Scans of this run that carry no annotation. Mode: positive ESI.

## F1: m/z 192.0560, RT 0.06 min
mz,intensity
87.092,6
107.960,7
149.014,13
151.029,100
152.032,4
153.027,16
167.024,9
169.040,53
171.038,9
179.035,9

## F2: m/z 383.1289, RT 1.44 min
mz,intensity
221.013,12
223.029,100
224.033,10
225.027,20
241.040,5

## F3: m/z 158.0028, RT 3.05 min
mz,intensity
55.935,29
72.937,12
78.997,21
86.096,7
88.968,5
90.948,10
90.977,12
97.008,37
106.992,100
107.951,7
111.968,5
113.964,38
125.003,81
128.951,39
131.974,12
135.946,20
135.982,6
141.959,5
146.962,9
153.956,6

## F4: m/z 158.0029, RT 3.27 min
mz,intensity
55.935,27
72.937,13
78.997,17
86.096,7
88.969,7
90.948,9
90.977,30
95.086,4
97.008,37
106.992,100
107.950,5
111.968,4
112.076,4
113.964,35
121.967,4
125.003,87
128.951,35
131.975,14
135.946,16
135.982,9
146.961,12
153.956,4

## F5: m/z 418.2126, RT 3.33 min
mz,intensity
223.060,7
294.136,100
295.140,21
418.212,22

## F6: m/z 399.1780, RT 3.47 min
mz,intensity
59.050,5
69.944,3
71.086,5
72.081,3
75.082,3
84.081,4
86.096,8
91.892,4
93.070,4
122.117,3
129.055,4
131.071,7
147.065,5
182.093,4
182.191,4
199.217,5
240.191,4
241.992,4
276.123,10
399.178,100

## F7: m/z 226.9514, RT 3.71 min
mz,intensity
84.960,7
90.977,100
143.997,5
158.964,8
162.007,7
169.086,4
210.222,23

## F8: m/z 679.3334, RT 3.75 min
mz,intensity
124.076,6
166.086,20
192.102,100
193.105,10
204.102,4
218.081,5
220.096,11
248.092,7
264.086,14
272.126,6
291.170,5
301.154,34
302.158,5
317.186,16
327.170,4
343.165,9
389.169,10

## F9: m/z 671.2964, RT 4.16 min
mz,intensity
124.076,13
180.102,100
181.105,9
303.170,23

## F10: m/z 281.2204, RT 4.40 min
mz,intensity
81.070,4
82.945,3
90.977,4
91.890,3
91.892,8
95.085,8
109.101,4
137.097,5
140.144,4
154.159,8
168.175,5
197.165,6
211.181,5
216.951,6
217.952,6
225.102,11
225.112,5
234.962,5
238.110,5
239.117,7
264.193,3
281.220,100

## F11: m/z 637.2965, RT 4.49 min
mz,intensity
210.050,8
211.058,10
212.066,11
224.066,86
225.069,7
313.152,24
335.134,100
336.138,14
347.134,20

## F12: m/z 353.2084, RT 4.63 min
mz,intensity
66.953,36
67.055,82
72.073,41
81.070,100
93.070,87
94.111,47
95.086,60
99.081,47
104.059,42
108.081,38
115.058,41
119.086,58
124.961,53
135.117,66
142.059,41
142.130,46
161.133,56
185.788,43
209.098,47
308.900,96
337.254,70

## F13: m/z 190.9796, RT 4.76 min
mz,intensity
59.050,10
100.024,8
105.963,100
107.960,17
110.009,25
128.019,77
146.030,6
149.953,35
151.029,4
151.950,8
167.963,11

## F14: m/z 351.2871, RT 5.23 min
mz,intensity
50.910,6
53.080,5
57.955,4
80.948,41
82.879,6
87.948,6
90.977,67
91.055,5
112.016,5
239.078,6
260.223,5
316.152,7
341.094,5
351.287,100

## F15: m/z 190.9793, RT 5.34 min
mz,intensity
59.050,11
82.014,4
86.993,4
100.024,14
105.963,96
107.960,19
110.009,28
128.019,100
146.030,9
149.953,34
151.029,5
151.035,8
151.950,7
167.964,15

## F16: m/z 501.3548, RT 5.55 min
mz,intensity
76.946,3
86.096,3
90.977,16
114.876,3
170.935,3
220.934,7
259.089,3
288.922,6
362.160,3
501.354,100

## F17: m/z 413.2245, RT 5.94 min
mz,intensity
119.086,12
345.237,100
346.241,23

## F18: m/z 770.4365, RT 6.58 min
mz,intensity
62.982,9
88.997,28
90.048,4
90.977,4
91.890,9
91.893,8
188.883,4
192.031,5
195.003,9
301.211,100
302.214,19
316.759,4
404.159,32
405.163,8
648.122,5

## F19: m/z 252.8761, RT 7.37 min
mz,intensity
87.044,11
110.071,5
184.889,100
185.889,16

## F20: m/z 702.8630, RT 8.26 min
mz,intensity
90.977,55
158.964,54
226.951,100
227.955,4
362.926,10

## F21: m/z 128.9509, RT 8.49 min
mz,intensity
77.999,34
86.006,6
87.004,100
96.009,4
111.968,4
113.964,58

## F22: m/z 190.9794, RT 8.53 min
mz,intensity
59.050,5
100.024,8
105.963,85
107.960,19
110.009,26
121.966,16
123.964,16
128.019,100
146.030,8
148.977,5
149.953,29
151.035,7
151.950,7
166.988,4
167.963,10

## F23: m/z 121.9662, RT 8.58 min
mz,intensity
56.965,26
62.929,14
70.013,47
79.018,100
88.023,28
103.956,5
121.966,22

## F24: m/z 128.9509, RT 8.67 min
mz,intensity
77.999,28
86.006,7
87.004,100
88.953,4
96.009,6
113.964,56

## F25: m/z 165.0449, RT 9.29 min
mz,intensity
84.960,100
102.970,10
120.081,9
125.986,7
142.967,24
143.997,5
163.029,7
165.045,16

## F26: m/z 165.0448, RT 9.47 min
mz,intensity
84.960,100
102.970,12
120.081,8
125.986,7
142.967,17
163.029,9
165.045,10

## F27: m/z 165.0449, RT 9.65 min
mz,intensity
84.960,100
102.970,11
120.081,5
125.986,6
142.967,14
143.997,6
163.029,6
165.045,10

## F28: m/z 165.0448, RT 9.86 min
mz,intensity
84.960,100
102.970,12
120.081,7
125.986,6
142.967,15
143.997,4
163.029,6
165.045,11

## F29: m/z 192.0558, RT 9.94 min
mz,intensity
59.050,12
87.044,4
87.092,5
105.963,9
107.960,23
123.965,13
128.019,17
149.014,14
151.029,100
151.950,10
153.027,16
167.024,10
168.008,4
169.040,58
170.006,8
171.038,5
179.035,9

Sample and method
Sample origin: Homo sapiens
Acquired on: Q Exactive
Study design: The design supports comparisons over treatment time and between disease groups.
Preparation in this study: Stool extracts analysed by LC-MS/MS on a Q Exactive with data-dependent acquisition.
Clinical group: ulcerative colitis
Time: week 2
Material: feces
Dataset: Untargeted Metabolomics Samples UCSD
